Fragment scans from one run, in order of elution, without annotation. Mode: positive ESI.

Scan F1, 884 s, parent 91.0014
LARGE [>33%] at m/z 79.000	88.005.
MEDIUM [8-33%] at m/z 78.002	79.019	84.949	87.003	88.023	89.000.
SMALL [<8%] at m/z 78.895.

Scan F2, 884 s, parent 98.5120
LARGE [>33%] at m/z 87.004	96.009.
MEDIUM [8-33%] at m/z 77.999	86.006	87.099	89.001	90.950	97.010.
SMALL [<8%] at m/z 82.997.

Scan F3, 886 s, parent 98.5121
LARGE [>33%] at m/z 87.004	96.008.
MEDIUM [8-33%] at m/z 77.998	83.001	85.030	86.007	88.004	88.023	94.012.
SMALL [<8%] at m/z 77.000	78.998	90.946	96.955.

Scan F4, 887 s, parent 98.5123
LARGE [>33%] at m/z 87.003.
MEDIUM [8-33%] at m/z 86.007	88.006	90.946	96.010	97.008.
SMALL [<8%] at m/z 77.997	82.989	83.043	87.071.

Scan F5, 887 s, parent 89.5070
LARGE [>33%] at m/z 87.004.
MEDIUM [8-33%] at m/z 77.999	82.998.
SMALL [<8%] at m/z 86.007	88.005.

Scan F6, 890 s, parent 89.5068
LARGE [>33%] at m/z 87.004.
MEDIUM [8-33%] at m/z 77.999	86.006.
SMALL [<8%] at m/z 77.002	82.998	88.006.

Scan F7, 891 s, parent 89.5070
LARGE [>33%] at m/z 87.004.
MEDIUM [8-33%] at m/z 77.999.
SMALL [<8%] at m/z 82.996	86.007.

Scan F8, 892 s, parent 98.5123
LARGE [>33%] at m/z 78.000	87.004	96.010.
MEDIUM [8-33%] at m/z 79.002	90.991.
SMALL [<8%] at m/z 77.059	82.998	88.002	89.962	97.010.

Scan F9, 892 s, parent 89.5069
LARGE [>33%] at m/z 87.004.
MEDIUM [8-33%] at m/z 77.999	86.006.
SMALL [<8%] at m/z 82.996.

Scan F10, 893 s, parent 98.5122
LARGE [>33%] at m/z 87.005	96.010.
MEDIUM [8-33%] at m/z 90.948.
SMALL [<8%] at m/z 77.996	82.994	86.010	88.000.

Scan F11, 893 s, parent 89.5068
LARGE [>33%] at m/z 87.004.
MEDIUM [8-33%] at m/z 77.999	82.998.
SMALL [<8%] at m/z 86.006	88.006.

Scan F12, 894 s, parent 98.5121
LARGE [>33%] at m/z 87.004	96.008.
MEDIUM [8-33%] at m/z 77.997	86.006	90.009.
SMALL [<8%] at m/z 79.017	82.993	88.002	88.022	89.953	90.949.

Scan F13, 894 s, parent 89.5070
LARGE [>33%] at m/z 87.004.
MEDIUM [8-33%] at m/z 77.998.
SMALL [<8%] at m/z 86.007.

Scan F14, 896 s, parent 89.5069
LARGE [>33%] at m/z 87.004.
MEDIUM [8-33%] at m/z 77.999.
SMALL [<8%] at m/z 82.996	86.007.

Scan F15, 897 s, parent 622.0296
LARGE [>33%] at m/z 622.028.
MEDIUM [8-33%] at m/z 167.926	188.980	201.912	229.920	287.951	291.950	292.923	312.952	331.956	392.973	519.996.
SMALL [<8%] at m/z 245.942	290.925	311.949	393.983	429.988	539.575.

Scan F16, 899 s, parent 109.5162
LARGE [>33%] at m/z 77.999	87.005.
MEDIUM [8-33%] at m/z 82.996	88.004	96.010	99.948.
SMALL [<8%] at m/z 77.002	79.000	86.006	97.012	98.001	99.013	100.941	107.945.

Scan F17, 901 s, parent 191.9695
LARGE [>33%] at m/z 121.966.
MEDIUM [8-33%] at m/z 95.090	98.945	105.026	105.962	108.978	112.951	113.966	117.933	123.963	130.976	131.961	150.966	153.983	155.975	167.964	168.948	188.058.

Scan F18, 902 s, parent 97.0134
LARGE [>33%] at m/z 87.005.
MEDIUM [8-33%] at m/z 77.998	86.005	87.999	90.944.

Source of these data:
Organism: Citrus sinensis
MS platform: maXis 4G
This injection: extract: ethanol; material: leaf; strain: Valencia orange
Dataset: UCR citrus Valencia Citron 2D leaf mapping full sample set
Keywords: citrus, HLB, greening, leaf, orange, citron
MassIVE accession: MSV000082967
